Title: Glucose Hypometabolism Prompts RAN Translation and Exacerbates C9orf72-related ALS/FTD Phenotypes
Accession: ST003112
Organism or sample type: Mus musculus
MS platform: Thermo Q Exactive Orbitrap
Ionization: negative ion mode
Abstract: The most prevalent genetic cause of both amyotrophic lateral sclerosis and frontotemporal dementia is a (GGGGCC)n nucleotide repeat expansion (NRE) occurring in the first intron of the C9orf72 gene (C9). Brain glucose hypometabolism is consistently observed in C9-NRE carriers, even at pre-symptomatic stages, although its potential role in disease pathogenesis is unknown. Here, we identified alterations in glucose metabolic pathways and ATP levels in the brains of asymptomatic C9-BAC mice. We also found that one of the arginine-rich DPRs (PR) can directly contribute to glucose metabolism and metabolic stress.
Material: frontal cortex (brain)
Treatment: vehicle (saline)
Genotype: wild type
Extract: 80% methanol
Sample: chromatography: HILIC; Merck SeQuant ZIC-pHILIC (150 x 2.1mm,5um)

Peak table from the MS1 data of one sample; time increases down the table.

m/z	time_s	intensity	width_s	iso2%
131.035	720	3.0e5	16	-
189.003	720	8.6e4	27	-
504.000	720	7.7e4	11	-
623.052	721	1.5e5	11	-
374.002	721	3.0e4	9	-
179.013	723	1.1e5	12	-
162.019	723	8.4e4	336	-
258.038	723	6.7e4	11	-
231.098	723	6.5e4	6	-
164.035	723	4.0e4	15	-
174.289	724	1.0e5	6	-
221.025	724	1.0e5	21	-
157.005	724	5.1e4	7	-
168.990	725	1.5e5	13	-
114.936	725	8.7e4	72	-
144.030	725	7.1e4	337	-
141.019	725	6.7e4	36	-
125.900	725	6.5e4	17	-
124.040	726	3.3e5	42	-
239.034	726	1.9e5	11	-
115.023	726	8.2e4	9	-
96.009	726	8.1e4	221	-
154.087	726	5.2e4	21	-
390.981	726	4.8e4	11	-
261.073	726	3.5e4	6	-
504.076	726	3.5e4	13	-
344.038	728	1.8e5	12	-
74.025	728	8.0e4	331	-
123.009	728	7.6e4	60	-
803.104	728	4.4e4	7	-
154.062	728	4.4e4	15	-
165.030	728	2.9e4	9	-
522.087	729	1.4e5	7	-
618.084	729	7.0e4	10	-
372.970	729	5.9e4	9	-
166.054	729	5.0e4	12	-
218.030	729	4.2e4	15	-
128.040	729	4.1e4	10	-
242.079	729	3.2e4	6	-
72.009	729	3.2e4	6	-
127.897	729	3.1e4	30	-
302.533	730	3.2e5	15	-
384.078	730	2.1e5	14	-
126.031	730	1.8e5	325	-
122.025	730	1.7e5	27	-
247.039	730	8.0e4	10	-
628.055	730	6.8e4	9	-
544.069	730	4.5e4	7	-
642.083	730	4.4e4	10	-
83.014	730	4.0e4	11	-
203.104	730	3.8e4	7	-
83.025	730	3.4e4	14	-
137.003	730	3.2e4	11	-
133.052	730	3.0e4	5	-
142.996	730	2.8e4	12	-
85.029	731	1.2e5	32	-
231.027	731	1.0e5	11	-
201.025	731	9.0e4	15	-
165.040	731	7.7e4	23	-
369.021	731	5.7e4	7	-
232.979	731	5.0e4	15	-
158.046	731	4.8e4	9	-
409.042	731	4.1e4	7	-
308.072	731	4.0e4	32	-
383.046	731	3.7e4	9	-
260.088	731	3.4e4	11	-
126.056	731	2.8e4	10	-
127.997	731	2.7e4	12	-
89.002	731	2.6e4	16	-
124.051	731	2.4e4	11	-
157.014	731	2.3e4	10	-
155.017	731	2.2e4	9	-
404.060	732	3.0e5	6	-
78.959	732	2.1e5	5	-
331.984	732	1.7e5	5	-
401.057	732	8.1e4	7	-
293.999	732	7.0e4	6	-
419.067	732	5.0e4	5	-
439.049	732	5.0e4	7	-
577.059	732	3.8e4	4	-
203.067	732	3.6e4	7	-
427.053	732	3.5e4	9	-
186.040	732	2.9e4	9	-
221.060	732	2.6e4	10	-
172.061	732	2.5e4	53	-
271.105	732	2.4e4	14	-
421.039	734	5.7e4	6	-
159.066	734	5.0e4	66	-
89.021	734	3.9e4	25	-
429.024	734	3.9e4	11	-
89.046	734	2.8e4	7	-
149.945	734	2.6e4	9	-
402.994	735	2.6e5	6	-
459.030	735	4.2e4	7	-
137.986	735	3.1e4	14	-
704.050	735	2.8e4	5	-
129.031	735	2.5e4	12	-
135.020	735	2.1e4	7	-
542.993	736	9.9e4	9	-
523.998	736	9.8e4	10	-
